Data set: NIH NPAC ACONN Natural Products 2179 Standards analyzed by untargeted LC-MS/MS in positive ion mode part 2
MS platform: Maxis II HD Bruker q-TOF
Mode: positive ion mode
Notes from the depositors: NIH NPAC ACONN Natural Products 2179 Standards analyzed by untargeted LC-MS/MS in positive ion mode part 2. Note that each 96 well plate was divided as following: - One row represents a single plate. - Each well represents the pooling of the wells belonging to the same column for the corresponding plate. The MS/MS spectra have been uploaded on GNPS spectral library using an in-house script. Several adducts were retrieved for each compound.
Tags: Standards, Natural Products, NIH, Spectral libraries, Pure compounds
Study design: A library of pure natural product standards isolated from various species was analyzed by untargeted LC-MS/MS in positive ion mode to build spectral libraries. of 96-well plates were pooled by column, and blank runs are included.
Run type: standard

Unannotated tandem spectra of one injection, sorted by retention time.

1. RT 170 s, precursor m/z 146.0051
strong (>30%): 72.938 86.003 86.992 88.968 90.947 95.009 96.000 104.014 118.902 134.921

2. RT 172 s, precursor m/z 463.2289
strong (>30%): 205.049 427.211
medium (5-30%): 147.045 177.056 206.052 345.131 377.178 409.204 445.219 463.230

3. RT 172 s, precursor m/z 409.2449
strong (>30%): 148.112 409.249
medium (5-30%): 105.043 105.070 131.048
weak (<5%): 74.022 119.071 149.115 364.251 392.243

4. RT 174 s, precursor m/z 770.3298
strong (>30%): 306.134 770.341
medium (5-30%): 83.048 307.138 377.160 388.178 406.186 407.188 670.296
weak (<5%): 288.126

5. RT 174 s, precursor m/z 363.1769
strong (>30%): 79.021 166.077 171.118 175.028 181.103 193.039 199.113 219.011 235.031 303.105

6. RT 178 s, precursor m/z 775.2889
strong (>30%): 132.080 146.060 292.108 380.140 398.151 399.145
medium (5-30%): 91.053 293.112 323.117 400.148

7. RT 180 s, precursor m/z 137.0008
strong (>30%): 86.004 86.992 95.007 95.998 104.014
medium (5-30%): 77.987 87.994 97.004 116.006 134.983

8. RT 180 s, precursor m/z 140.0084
strong (>30%): 80.990 87.988 97.008 99.004 100.995 110.006 124.964
medium (5-30%): 88.990 117.017 125.953

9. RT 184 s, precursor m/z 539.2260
strong (>30%): 207.065 461.219
medium (5-30%): 149.060 177.055 208.068 417.193 462.222

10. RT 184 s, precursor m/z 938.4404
strong (>30%): 207.064 461.219
medium (5-30%): 208.069 462.225 463.226 491.232
weak (<5%): 417.192

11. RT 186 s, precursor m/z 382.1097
strong (>30%): 149.061 177.053 207.065 274.095 313.105 321.043 333.064 352.112
medium (5-30%): 79.020 218.055

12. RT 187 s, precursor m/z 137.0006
strong (>30%): 77.985 86.992 95.009 95.997 104.014
medium (5-30%): 76.997 79.019 86.004 96.998 116.003

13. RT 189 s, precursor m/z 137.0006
strong (>30%): 77.988 86.992 95.009 95.998 104.014 116.007
medium (5-30%): 81.995 86.005 87.998 125.011

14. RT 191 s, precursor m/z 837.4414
strong (>30%): 182.079 430.222
medium (5-30%): 271.131 431.226 448.232

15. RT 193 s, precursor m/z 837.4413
strong (>30%): 430.221
medium (5-30%): 182.079 271.131 431.225
weak (<5%): 448.233

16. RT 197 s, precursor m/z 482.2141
strong (>30%): 192.029 236.055 269.044 297.039 358.093 482.221
medium (5-30%): 235.023 237.058 241.049 340.081

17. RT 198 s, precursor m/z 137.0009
strong (>30%): 77.987 86.992 95.008 95.999 104.015
medium (5-30%): 86.002 87.996 97.001 99.006 120.961

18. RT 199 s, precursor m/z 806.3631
strong (>30%): 182.079 399.214 430.222 431.227
medium (5-30%): 367.191 399.150 400.137 400.217 430.153
weak (<5%): 183.081

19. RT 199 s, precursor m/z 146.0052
strong (>30%): 86.993 90.947 95.008 95.997 104.013 134.922
medium (5-30%): 73.980 77.990 86.003 90.901

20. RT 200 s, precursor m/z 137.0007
strong (>30%): 86.992 95.009 95.997 104.014
medium (5-30%): 77.987 86.004 102.946 106.996 116.995 125.011

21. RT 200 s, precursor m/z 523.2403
strong (>30%): 294.038 338.067 462.194 523.248
medium (5-30%): 295.049 339.073 463.200

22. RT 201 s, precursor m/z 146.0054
strong (>30%): 72.935 85.997 86.992 95.007 96.002 104.010 134.921
medium (5-30%): 76.989 77.987 87.020

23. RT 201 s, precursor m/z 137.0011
strong (>30%): 77.987 86.992 95.009 95.999 104.014
medium (5-30%): 86.003 87.927 116.005

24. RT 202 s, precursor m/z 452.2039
strong (>30%): 241.049 269.045 297.038 328.082
medium (5-30%): 206.047 235.025 270.045 298.043 329.086 452.202

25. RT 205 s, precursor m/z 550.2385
strong (>30%): 269.044 297.040 426.116 550.245
medium (5-30%): 173.058 235.024 241.049 275.103 286.074 298.042

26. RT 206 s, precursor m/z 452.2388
strong (>30%): 162.054 206.081 239.070 267.065 328.118 452.244
medium (5-30%): 211.076 269.045 297.041 328.083

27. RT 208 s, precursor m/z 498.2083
strong (>30%): 234.040 313.036 356.078
medium (5-30%): 207.028 252.052 257.045 285.039 314.037 338.063 480.206

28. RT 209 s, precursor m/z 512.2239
strong (>30%): 234.040 338.067 356.077 480.204
medium (5-30%): 190.012 207.028 235.041 266.068 357.078 481.206

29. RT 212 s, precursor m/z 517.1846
strong (>30%): 79.020 241.049 269.044 297.040 315.052
medium (5-30%): 197.058 234.076 235.024 251.033 298.044

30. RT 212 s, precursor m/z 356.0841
strong (>30%): 79.021 225.015 301.037 310.093 317.033 336.050 345.028 353.074
medium (5-30%): 134.979 318.045

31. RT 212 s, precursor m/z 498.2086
strong (>30%): 207.029 234.039 313.034 356.081
medium (5-30%): 252.052 285.041 297.035 338.062 339.049 480.206

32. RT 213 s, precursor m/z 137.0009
strong (>30%): 86.993 95.008 95.998 104.014
medium (5-30%): 76.998 77.987 86.003 88.001 97.006 116.003

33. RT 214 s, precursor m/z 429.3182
strong (>30%): 81.067 93.071 95.087 99.044 107.086 109.098 121.101 135.116 149.134 277.255

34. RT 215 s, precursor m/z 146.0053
strong (>30%): 72.934 77.985 86.001 86.994 88.970 95.007 104.013 108.961 134.920 135.924

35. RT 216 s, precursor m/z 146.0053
strong (>30%): 76.997 86.003 86.992 95.008 104.015
medium (5-30%): 95.997 116.906 118.995 134.921 136.915

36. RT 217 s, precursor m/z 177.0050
strong (>30%): 86.003 95.009 104.014
medium (5-30%): 86.995 96.008 105.012 116.005 117.004 125.011 147.005

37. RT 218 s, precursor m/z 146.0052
strong (>30%): 77.988 78.992 86.004 86.991 90.945 95.008 95.999 97.005 134.919 136.919

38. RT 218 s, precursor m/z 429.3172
strong (>30%): 81.065 95.085 109.099 123.117 127.039 307.226 325.237 333.244 349.275 375.291

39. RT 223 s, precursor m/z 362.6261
strong (>30%): 79.021 270.027 285.012 287.027 288.042 313.052 338.056 339.058 355.061 356.066

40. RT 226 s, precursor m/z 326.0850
strong (>30%): 234.075
medium (5-30%): 179.033 181.046 188.923 191.057 194.043 206.081 219.049 235.081 280.081

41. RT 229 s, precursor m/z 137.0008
strong (>30%): 86.004 86.993 95.010 95.997 104.014
medium (5-30%): 77.984 87.993 96.998 116.004 125.009

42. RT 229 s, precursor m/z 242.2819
strong (>30%): 242.286
medium (5-30%): 84.955 163.996 165.943 200.009 224.145
weak (<5%): 149.010 162.973 184.981

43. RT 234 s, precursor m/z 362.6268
strong (>30%): 79.021 270.028 288.039 338.055 356.069
medium (5-30%): 296.047 306.045 314.056 320.049 339.059

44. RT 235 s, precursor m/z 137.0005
strong (>30%): 86.992 95.009 95.997
medium (5-30%): 77.988 86.002 97.005 104.012 116.005 116.996 125.010

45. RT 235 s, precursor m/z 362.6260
strong (>30%): 288.038 320.046 338.056 356.066
medium (5-30%): 79.020 264.014 270.030 273.010 330.026 339.056

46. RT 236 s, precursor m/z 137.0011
strong (>30%): 86.993 95.008 95.997
medium (5-30%): 76.999 77.987 86.002 97.004 102.951 104.014 125.010

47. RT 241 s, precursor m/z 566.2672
strong (>30%): 361.078 362.085 566.274
medium (5-30%): 109.078 143.085 170.951 226.968 343.071 361.037 429.189

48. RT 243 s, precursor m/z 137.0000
strong (>30%): 77.987 86.992 95.009 95.996 104.015
medium (5-30%): 76.997 86.002 87.992 104.997 110.020

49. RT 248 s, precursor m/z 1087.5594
strong (>30%): 234.076 294.097 340.103
medium (5-30%): 235.079 262.071 280.081 308.076 544.293
weak (<5%): 295.098 545.297

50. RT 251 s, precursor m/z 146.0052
strong (>30%): 86.992 95.009 116.007
medium (5-30%): 77.985 85.995 88.969 94.989 96.006 96.998 104.014

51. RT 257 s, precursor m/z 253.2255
strong (>30%): 71.060 137.927 156.943 159.890
medium (5-30%): 111.082 115.909 132.104 151.943 170.917 174.909

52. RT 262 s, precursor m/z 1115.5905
strong (>30%): 234.076 294.097 354.119 558.309
medium (5-30%): 235.079 262.071 295.101 322.093 355.121 559.314

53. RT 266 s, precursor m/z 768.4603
strong (>30%): 234.076 280.082 326.088
medium (5-30%): 196.062 235.079 262.071 308.076 530.278 531.290
weak (<5%): 309.080

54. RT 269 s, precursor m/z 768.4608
strong (>30%): 234.076 280.081
medium (5-30%): 235.078 262.070 281.085 308.078 326.087 530.278
weak (<5%): 196.060

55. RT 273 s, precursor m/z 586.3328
strong (>30%): 234.075 294.096
medium (5-30%): 235.078 262.070 322.095 322.130 382.151

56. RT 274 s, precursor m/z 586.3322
strong (>30%): 234.076
medium (5-30%): 235.077 262.072 294.097 322.129 382.149
weak (<5%): 322.091

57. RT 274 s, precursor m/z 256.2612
strong (>30%): 256.264
medium (5-30%): 94.943 114.092 120.917 135.966 160.950 170.975 172.169 178.947 235.002

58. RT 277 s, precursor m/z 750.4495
strong (>30%): 234.075 280.081
medium (5-30%): 235.077 262.069 281.084 308.076 326.088 530.274
weak (<5%): 196.060 528.261

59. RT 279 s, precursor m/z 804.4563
strong (>30%): 361.076 362.082 566.277 599.267 600.272 804.464
medium (5-30%): 347.061 363.084 552.267 567.285

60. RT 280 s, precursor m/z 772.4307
strong (>30%): 347.061 348.068 772.442
medium (5-30%): 275.041 329.052 552.260 553.257 567.244 568.254 569.257
